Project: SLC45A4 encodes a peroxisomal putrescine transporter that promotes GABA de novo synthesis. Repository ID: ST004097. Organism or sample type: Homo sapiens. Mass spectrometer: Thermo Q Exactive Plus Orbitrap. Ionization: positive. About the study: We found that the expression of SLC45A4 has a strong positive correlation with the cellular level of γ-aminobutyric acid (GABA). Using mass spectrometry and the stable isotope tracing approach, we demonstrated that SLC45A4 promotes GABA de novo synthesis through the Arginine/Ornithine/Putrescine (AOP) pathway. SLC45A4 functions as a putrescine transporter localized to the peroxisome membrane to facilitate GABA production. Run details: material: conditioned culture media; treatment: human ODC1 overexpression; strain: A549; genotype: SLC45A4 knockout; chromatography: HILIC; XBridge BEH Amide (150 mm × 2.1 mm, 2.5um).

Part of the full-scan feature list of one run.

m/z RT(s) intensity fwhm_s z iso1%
214.984 701 4.3e4 47 - -
256.154 701 4.0e4 15 - -
414.270 701 3.7e4 6 - -
370.243 701 4.4e4 3 - -
460.276 702 4.1e4 66 - -
338.108 703 4.6e4 44 - -
301.056 703 4.1e4 38 - -
257.933 706 4.4e4 12 - -
481.317 706 4.4e4 13 - -
402.117 706 4.1e4 13 - -
279.074 706 3.9e4 4 - -
196.097 706 3.9e4 4 - -
650.396 710 4.5e4 11 - -
191.091 710 4.2e4 40 - -
310.222 711 4.0e4 12 - -
198.113 711 3.9e4 55 - -
628.383 712 3.8e4 5 - -
115.123 713 4.1e4 56 - -
151.087 713 3.9e4 4 - -
328.212 714 4.0e4 47 - -
226.165 721 4.1e4 15 - -
166.098 722 4.1e4 59 - -
240.131 722 3.8e4 28 - -
402.117 723 4.0e4 23 - -
245.099 723 3.7e4 4 - -
206.129 723 3.9e4 33 - -
184.073 724 9.3e4 52 - -
318.264 724 3.9e4 27 - -
392.287 726 3.8e4 16 - -
337.899 728 5.9e4 44 - -
163.983 728 4.2e4 74 - -
540.330 728 3.8e4 4 - -
366.139 728 4.0e4 43 - -
248.170 728 3.8e4 17 - -
95.024 729 3.8e4 3 - -
310.222 729 3.8e4 24 - -
197.968 730 5.8e4 219 - -
198.185 732 4.2e4 54 - -
253.044 733 6.5e4 366 - -
564.359 734 4.4e4 13 - -
173.129 735 4.3e4 27 - -
256.154 735 3.9e4 8 - -
214.984 740 4.6e4 59 - -
182.978 742 1.6e5 277 - -
134.118 742 3.8e4 9 - -
207.123 742 3.8e4 19 - -
259.115 745 3.9e4 2 - -
370.244 745 4.5e4 4 - -
414.270 745 3.9e4 6 - -
650.396 746 5.0e4 16 - -
210.113 747 4.2e4 19 - -
429.275 747 4.0e4 3 - -
177.038 748 4.7e4 129 - -
113.054 748 3.7e4 25 - -
226.165 749 3.9e4 3 - -
240.131 750 3.8e4 13 - -
473.301 750 3.8e4 8 - -
328.212 751 4.0e4 21 - -
150.113 751 3.8e4 9 - -
628.382 751 4.9e4 22 - -
215.125 752 6.0e4 189 - -
268.175 752 3.9e4 44 - -
153.103 752 4.1e4 55 - -
540.330 753 4.7e4 21 - -
564.359 753 4.3e4 39 - -
227.128 753 3.9e4 13 - -
370.244 753 3.8e4 5 - -
451.288 753 4.2e4 8 - -
172.058 754 5.8e4 209 - -
245.099 754 4.4e4 40 - -
258.103 754 4.0e4 6 - -
160.097 754 4.9e4 107 - -
584.356 754 4.7e4 33 - -
143.082 754 4.6e4 35 - -
207.086 754 3.8e4 6 - -
338.108 754 3.8e4 4 - -
205.033 755 5.0e4 205 - -
233.100 756 6.1e4 200 - -
318.264 756 4.8e4 69 - -
503.330 756 4.5e4 47 - -
248.170 756 4.6e4 34 - -
429.275 758 4.0e4 11 - -
309.217 758 4.0e4 22 - -
317.209 759 3.9e4 23 - -
89.048 759 3.8e4 6 - -
173.078 759 1.6e5 197 - -
220.044 759 3.9e4 49 - -
117.030 759 3.7e4 8 - -
366.139 759 3.7e4 8 - -
231.084 760 6.8e4 202 - -
153.103 760 3.8e4 4 - -
650.396 761 3.8e4 6 - -
540.330 761 5.0e4 7 - -
446.260 761 3.8e4 13 - -
173.129 762 4.5e4 51 - -
76.076 762 4.0e4 3 - -
146.092 762 3.8e4 9 - -
185.165 762 4.0e4 10 - -
103.039 763 3.8e4 18 - -
195.114 765 7.5e4 5 - -
